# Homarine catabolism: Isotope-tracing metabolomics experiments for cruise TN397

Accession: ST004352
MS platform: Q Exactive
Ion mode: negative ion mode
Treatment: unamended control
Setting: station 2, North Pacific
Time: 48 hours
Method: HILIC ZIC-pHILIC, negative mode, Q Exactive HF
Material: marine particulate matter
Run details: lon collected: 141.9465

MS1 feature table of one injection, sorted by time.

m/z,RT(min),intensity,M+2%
257.939,12.47,4.9e4,-
203.067,12.47,4.7e4,-
135.019,12.47,3.9e4,-
96.044,12.47,3.8e4,-
96.056,12.48,1.7e5,-
116.024,12.48,1.7e5,-
78.958,12.48,1.1e5,-
210.078,12.48,7.8e4,-
225.089,12.48,6.0e4,-
204.089,12.48,5.1e4,-
199.170,12.50,3.8e4,-
133.040,12.51,1.2e5,-
216.135,12.51,7.0e4,-
174.954,12.51,5.7e4,-
67.029,12.53,1.3e5,-
213.074,12.53,9.8e4,-
61.043,12.53,5.6e4,-
115.006,12.53,5.5e4,-
157.011,12.53,5.4e4,-
143.071,12.53,4.4e4,-
61.036,12.54,9.1e4,-
273.039,12.54,6.2e4,-
214.080,12.56,8.4e4,-
61.027,12.56,7.9e4,-
107.037,12.56,5.9e4,-
235.953,12.56,4.8e4,-
149.046,12.57,1.5e5,-
232.925,12.57,4.2e4,-
76.987,12.59,3.0e5,-
110.043,12.59,9.8e4,-
84.027,12.59,7.4e4,-
135.019,12.61,4.6e4,-
151.050,12.61,4.4e4,-
93.028,12.61,3.9e4,-
300.049,12.62,6.1e4,-
137.940,12.64,1.4e5,-
306.050,12.64,1.2e5,-
142.040,12.64,5.7e4,-
228.089,12.64,5.1e4,-
189.078,12.65,1.5e5,-
84.019,12.65,1.2e5,-
196.062,12.65,4.0e4,-
97.040,12.67,2.8e5,-
121.040,12.67,1.7e5,-
140.046,12.67,1.2e5,-
166.062,12.67,8.8e4,-
135.067,12.67,8.0e4,-
162.078,12.67,7.7e4,-
61.037,12.67,4.8e4,-
156.943,12.67,4.8e4,-
174.040,12.67,4.4e4,-
121.059,12.67,4.1e4,-
115.029,12.70,5.4e4,-
203.093,12.70,4.8e4,-
176.057,12.70,4.3e4,-
82.960,12.73,5.4e4,-
191.056,12.74,6.3e4,-
134.046,12.74,5.5e4,-
117.045,12.74,4.5e4,-
152.970,12.74,4.4e4,-
107.043,12.76,3.4e5,-
95.024,12.76,3.1e5,-
122.035,12.78,3.0e5,-
94.040,12.78,4.3e4,-
96.008,12.79,9.0e4,-
135.030,12.79,7.2e4,-
200.094,12.79,6.7e4,-
134.046,12.79,6.5e4,-
193.071,12.81,1.4e5,-
210.986,12.82,6.2e4,-
68.024,12.82,4.7e4,-
200.057,12.82,4.3e4,-
129.018,12.84,9.6e4,-
213.074,12.84,9.1e4,-
316.045,12.85,8.4e4,-
231.099,12.85,6.5e4,-
93.000,12.85,4.3e4,-
73.028,12.87,3.3e5,-
76.987,12.87,2.2e5,-
94.963,12.87,4.5e4,-
61.001,12.89,3.8e5,-
198.053,12.89,7.2e4,-
94.956,12.89,4.4e4,-
135.944,12.90,3.2e5,-
165.078,12.90,9.5e4,-
99.008,12.90,7.9e4,-
164.082,12.90,7.2e4,-
183.067,12.90,7.1e4,-
606.075,12.90,6.9e4,-
188.057,12.90,5.4e4,-
228.089,12.90,5.1e4,-
178.062,12.90,4.8e4,-
126.030,12.90,4.6e4,-
61.115,12.92,2.3e5,-
61.027,12.92,1.0e5,-
122.035,12.93,2.8e5,-
142.040,12.93,6.2e4,-
179.057,12.93,5.9e4,-
112.014,12.93,5.8e4,-
341.109,12.95,9.1e4,-
300.049,12.95,3.8e4,-
158.072,12.95,3.8e4,-
97.040,12.96,2.0e5,-
141.001,12.96,7.5e4,-
275.125,12.98,1.6e5,-
233.078,12.98,5.6e4,-
167.997,12.99,3.3e5,-
211.912,12.99,4.3e4,-
103.003,12.99,3.8e4,-
323.029,13.02,2.0e5,-
276.989,13.02,5.4e4,-
101.023,13.04,3.9e5,-
157.011,13.04,4.9e4,-
399.047,13.06,7.3e4,-
95.060,13.06,6.8e4,-
201.078,13.06,5.9e4,-
94.039,13.06,4.0e4,-
178.062,13.09,4.2e4,-
177.040,13.12,3.3e5,-
159.029,13.12,1.1e5,-
160.062,13.12,5.9e4,-
146.054,13.12,4.8e4,-
158.072,13.12,4.1e4,-
135.019,13.12,4.0e4,-
221.060,13.12,4.0e4,-
192.972,13.12,3.9e4,-
115.014,13.12,3.9e4,-
415.146,13.13,3.5e5,-
61.001,13.13,3.3e5,-
151.062,13.13,6.7e4,-
94.040,13.13,5.0e4,-
151.039,13.13,4.6e4,-
156.056,13.13,4.2e4,-
169.051,13.13,4.2e4,-
116.034,13.19,5.6e4,-
61.004,13.21,7.9e4,-
132.019,13.21,4.3e4,-
193.072,13.21,4.2e4,-
346.056,13.27,5.5e4,-
333.060,13.32,1.8e5,-
191.093,13.32,4.7e4,-
129.018,13.33,4.3e4,-
61.027,13.35,9.9e4,-
82.960,13.35,5.5e4,-
79.029,13.35,4.0e4,-
126.030,13.35,3.9e4,-
156.942,13.36,5.8e4,-
139.050,13.38,6.6e4,-
229.012,13.38,5.3e4,-
160.062,13.38,4.6e4,-
181.014,13.38,4.1e4,-
228.070,13.40,5.5e4,-
192.972,13.40,5.2e4,-
283.637,13.40,4.3e4,-
61.001,13.41,3.5e5,-
259.141,13.41,5.6e4,-
93.019,13.41,5.2e4,-
183.067,13.41,4.8e4,-
61.009,13.41,4.5e4,-
226.879,13.41,3.9e4,-
113.023,13.43,7.0e4,-
184.062,13.43,4.5e4,-
322.045,13.44,8.4e4,-
122.035,13.46,2.4e5,-
66.008,13.46,2.1e5,-
214.080,13.46,9.7e4,-
68.024,13.46,4.8e4,-
112.014,13.46,4.2e4,-
95.060,13.47,4.0e4,-
149.962,13.47,3.9e4,-
174.078,13.47,3.8e4,-
61.115,13.49,2.5e5,-
115.003,13.53,2.3e5,-
134.981,13.53,1.0e5,-
347.041,13.55,5.4e4,-
135.970,13.55,4.9e4,-
80.011,13.55,3.8e4,-
213.074,13.56,9.4e4,-
192.972,13.58,5.3e4,-
152.970,13.60,4.0e4,-
211.912,13.61,4.2e4,-
122.035,13.64,1.9e5,-
259.023,13.66,5.6e4,-
61.043,13.69,4.4e4,-
135.030,13.70,5.2e4,-
99.008,13.70,4.1e4,-
116.034,13.72,4.0e4,-
94.963,13.73,4.8e4,-
122.035,13.75,2.5e5,-
185.083,13.75,4.8e4,-
210.078,13.75,4.7e4,-
142.040,13.75,4.6e4,-
162.078,13.75,4.2e4,-
154.947,13.77,3.9e4,-
80.011,13.86,4.7e4,-
227.058,13.86,4.0e4,-
93.000,13.87,4.3e4,-
208.950,13.87,4.0e4,-
289.033,13.91,1.5e5,-
61.027,13.92,8.8e4,-
